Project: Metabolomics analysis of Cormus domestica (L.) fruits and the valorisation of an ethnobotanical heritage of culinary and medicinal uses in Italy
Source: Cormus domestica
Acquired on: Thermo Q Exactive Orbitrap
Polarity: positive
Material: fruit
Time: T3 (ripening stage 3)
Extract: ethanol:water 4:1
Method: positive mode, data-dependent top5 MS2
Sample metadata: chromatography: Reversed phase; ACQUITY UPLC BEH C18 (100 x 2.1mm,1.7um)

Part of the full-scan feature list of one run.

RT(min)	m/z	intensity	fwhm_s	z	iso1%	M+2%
4.06	453.1002	1.5e6	3	-	-	-
4.06	395.1310	1.2e6	3	-	-	-
4.06	273.1671	9.7e5	3	-	-	-
4.06	299.1465	7.7e5	11	-	-	-
4.06	237.0733	6.1e5	5	-	-	-
4.06	357.1179	5.9e5	3	-	-	-
4.07	409.1104	2.1e6	4	-	-	-
4.07	162.9915	1.3e6	103	-	-	-
4.07	271.1515	1.0e6	4	-	-	-
4.07	279.0839	8.1e5	4	-	-	-
4.07	729.1639	7.7e5	3	-	-	-
4.07	243.0394	7.5e5	3	-	-	-
4.07	307.0924	6.3e5	3	-	-	-
4.07	246.1699	5.4e5	4	-	-	-
4.09	343.1363	1.2e6	3	-	-	-
4.09	497.1073	6.6e5	3	-	-	-
4.09	197.1148	4.9e5	5	-	-	-
4.10	281.1359	3.8e6	3	-	-	-
4.10	237.1095	1.9e6	5	-	-	-
4.10	309.1308	1.8e6	11	-	-	-
4.10	229.1407	1.0e6	4	-	-	-
4.10	241.1434	7.5e5	3	-	-	-
4.11	171.0986	1.6e6	17	-	-	-
4.11	215.0444	6.3e5	5	-	-	-
4.11	336.2379	6.0e5	3	-	-	-
4.13	134.9963	4.8e6	17	-	-	-
4.13	329.1570	2.8e6	6	1	17	-
4.13	324.1053	1.1e6	3	-	-	-
4.13	501.1577	1.0e6	3	-	-	-
4.13	291.1802	8.0e5	6	-	-	-
4.13	302.1231	6.6e5	4	-	-	-
4.14	391.1573	1.6e6	3	-	-	-
4.14	381.1155	1.1e6	3	-	-	-
4.14	285.1309	1.0e6	8	-	-	-
4.15	265.1046	3.8e6	4	1	14	-
4.15	288.1805	1.0e6	4	-	-	-
4.15	260.1492	8.6e5	4	-	-	-
4.17	307.0788	2.7e6	3	-	-	-
4.17	341.1571	2.2e6	4	-	-	-
4.17	317.1207	1.7e6	4	-	-	-
4.17	279.1204	5.0e5	5	-	-	-
4.18	123.0803	3.5e6	5	1	6	-
4.18	214.1436	3.2e6	4	-	-	-
4.18	186.1124	2.4e6	3	-	-	-
4.18	295.1152	2.1e6	4	-	-	-
4.18	81.0698	6.7e5	5	-	-	-
4.18	307.0920	5.6e5	3	-	-	-
4.18	207.0417	4.8e5	4	-	-	-
4.19	290.1962	2.6e6	3	-	-	-
4.19	385.2808	1.4e6	3	-	-	-
4.19	262.1649	1.3e6	4	-	-	-
4.19	283.0943	6.6e5	3	-	-	-
4.19	395.0948	6.2e5	3	-	-	-
4.19	290.1598	5.5e5	4	-	-	-
4.19	155.0701	5.4e5	11	-	-	-
4.19	353.0179	4.9e5	3	-	-	-
4.21	216.1593	6.1e6	3	1	11	-
4.21	291.0475	6.0e6	4	1	12	-
4.21	188.1280	4.6e6	3	-	-	-
4.21	195.0652	4.6e6	4	-	-	-
4.21	185.1145	4.3e6	3	1	8	-
4.21	125.0960	4.3e6	3	-	-	-
4.21	271.1151	3.1e6	5	1	13	-
4.21	339.2754	2.0e6	3	-	-	-
4.21	209.0573	9.0e5	3	-	-	-
4.21	289.0318	8.9e5	3	-	-	-
4.21	181.0497	8.4e5	4	-	-	-
4.21	269.0655	6.8e5	3	-	-	-
4.22	225.1094	2.7e6	4	-	-	-
4.22	281.0996	1.2e6	4	-	-	-
4.22	183.0625	1.1e6	4	-	-	-
4.22	189.1120	9.0e5	4	-	-	-
4.22	177.0545	6.6e5	5	-	-	-
4.22	304.1754	5.3e5	5	-	-	-
4.22	220.1542	5.0e5	3	-	-	-
4.24	293.0995	5.5e6	3	1	13	-
4.24	234.1699	1.5e6	3	-	-	-
4.24	288.1441	1.4e6	3	-	-	-
4.24	135.9817	1.1e6	254	-	-	-
4.24	271.1515	1.1e6	4	-	-	-
4.24	273.1308	8.4e5	3	-	-	-
4.25	297.1309	2.3e6	5	-	-	-
4.25	397.1468	1.4e6	3	-	-	-
4.25	213.1112	7.3e5	8	-	-	-
4.25	313.1257	4.8e5	3	-	-	-
4.26	187.1328	4.0e6	3	-	-	-
4.26	313.0683	2.4e6	3	-	-	-
4.26	207.0626	1.6e6	3	-	-	-
4.26	205.1433	1.0e6	3	-	-	-
4.26	202.1073	5.3e5	3	-	-	-
4.28	306.1910	1.6e6	3	-	-	-
4.28	317.1207	1.4e6	3	-	-	-
4.28	278.1598	1.4e6	4	-	-	-
4.28	318.0947	1.3e6	3	-	-	-
4.28	299.1464	8.0e5	4	-	-	-
4.28	149.1171	7.8e5	4	-	-	-
4.28	313.1393	7.2e5	3	-	-	-
4.28	312.1652	7.1e5	3	-	-	-
4.28	371.1674	6.6e5	6	-	-	-
4.29	123.0439	2.4e6	4	-	-	-
4.29	360.1650	1.9e6	3	-	-	-
4.29	165.0909	7.6e5	5	-	-	-
4.30	366.2361	2.1e6	3	-	-	-
4.30	239.1251	2.0e6	4	-	-	-
4.30	163.0752	1.1e6	4	-	-	-
4.32	473.1052	5.3e6	4	1	24	-
4.32	216.1593	4.5e6	4	-	-	-
4.32	253.1408	2.6e6	4	-	-	-
4.32	271.0599	2.1e6	4	-	-	-
4.32	451.1232	9.3e5	3	-	-	-
4.32	258.1699	6.5e5	3	-	-	-
4.32	371.0975	6.0e5	5	-	-	-
4.32	199.0964	5.6e5	11	-	-	-
4.33	225.1094	5.8e6	3	1	9	-
4.33	125.0960	4.2e6	4	-	-	-
4.33	188.1280	2.9e6	4	-	-	-
4.33	235.0939	1.9e6	4	-	-	-
4.33	155.0702	1.5e6	5	-	-	-
4.33	185.1173	1.2e6	7	-	-	-
4.33	220.1541	1.1e6	3	-	-	-
4.33	230.1385	7.4e5	4	-	-	-
4.33	248.1855	6.5e5	3	-	-	-
4.33	249.1095	4.7e5	4	-	-	-
4.34	143.0337	1.7e6	9	-	-	-
4.34	219.0626	1.4e6	4	-	-	-
4.34	403.1573	1.3e6	6	-	-	-
4.34	377.1416	1.0e6	7	-	-	-
4.34	237.0732	9.3e5	7	-	-	-
4.34	372.1862	4.9e5	7	-	-	-
4.36	265.1045	3.5e6	5	1	15	-
4.36	309.1308	2.4e6	6	1	15	-
4.36	277.1522	2.1e6	3	-	-	-
4.36	185.0809	1.2e6	4	-	-	-
4.36	306.1910	1.2e6	4	-	-	-
4.36	260.1492	9.1e5	5	-	-	-
4.36	288.1804	6.0e5	4	-	-	-
4.36	299.0891	5.9e5	7	-	-	-
4.37	281.1359	5.0e6	4	-	-	-
4.37	187.1328	4.4e6	3	-	-	-
4.37	389.1780	3.9e6	7	1	17	-
4.37	344.2278	3.1e6	3	-	-	-
4.37	290.1598	3.1e6	3	-	-	-
4.37	318.1911	2.2e6	3	-	-	-
4.37	363.1624	1.7e6	5	-	-	-
4.37	327.2012	1.4e6	3	-	-	-
4.37	273.1330	1.4e6	4	-	-	-
4.37	351.1413	8.6e5	3	-	-	-
4.37	358.2070	8.1e5	5	-	-	-
4.37	311.0891	6.7e5	3	-	-	-
4.37	248.1492	6.5e5	5	-	-	-
4.37	294.1911	6.3e5	4	-	-	-
4.37	304.2118	5.3e5	3	-	-	-
4.37	332.2066	4.7e5	4	-	-	-
4.38	169.0495	4.7e6	3	-	-	-
4.38	331.1023	2.9e6	3	-	-	-
4.38	353.0843	1.6e6	3	-	-	-
4.38	137.0596	1.3e6	8	-	-	-
4.38	436.2176	1.3e6	4	-	-	-
4.38	304.1754	5.6e5	5	-	-	-
4.38	133.0646	4.7e5	5	-	-	-
4.40	257.1383	5.5e6	4	1	13	-
4.40	253.1045	4.5e6	6	1	10	-
4.40	239.0888	3.6e6	7	1	9	-
4.40	183.1016	3.2e6	20	1	11	-
4.40	163.0388	1.8e6	5	-	-	-
4.40	234.1335	1.3e6	7	-	-	-
4.40	276.1806	8.8e5	6	-	-	-
4.40	377.0842	7.2e5	4	-	-	-
4.40	172.1694	5.2e5	39	-	-	-
4.41	169.0859	6.0e6	5	1	9	-
4.41	290.1962	3.4e6	3	-	-	-
4.41	262.1649	2.3e6	3	-	-	-
4.41	245.1382	1.9e6	3	-	-	-
4.41	127.1117	1.5e6	4	-	-	-
4.41	470.3700	1.4e6	3	-	-	-
4.41	231.1127	1.0e6	3	-	-	-
4.41	283.0942	9.5e5	3	-	-	-
4.41	287.1469	6.1e5	10	-	-	-
4.43	195.0988	1.7e6	6	-	-	-
4.43	129.0909	1.3e6	13	-	-	-
4.43	145.1222	1.2e6	4	-	-	-
4.43	183.0625	9.8e5	4	-	-	-
4.43	210.1179	9.8e5	21	-	-	-
4.44	245.1859	1.2e6	3	-	-	-
4.44	229.1045	8.7e5	4	-	-	-
4.45	165.0884	2.1e6	3	-	-	-
4.45	239.1251	1.5e6	5	-	-	-
4.45	143.1066	1.2e6	5	-	-	-
4.45	355.1023	9.1e5	3	-	-	-
4.45	271.1517	6.1e5	4	-	-	-
4.45	271.1651	5.7e5	5	-	-	-
4.45	147.0439	5.5e5	10	-	-	-
4.47	293.1472	1.7e6	6	-	-	-
4.47	325.1733	1.1e6	5	-	-	-
4.48	205.0834	3.7e6	3	-	-	-
4.48	297.1309	2.4e6	5	-	-	-
4.48	165.0910	2.1e6	4	-	-	-
4.48	373.1831	1.6e6	3	-	-	-
4.48	228.1593	1.2e6	3	-	-	-
4.48	387.1624	4.8e5	9	-	-	-
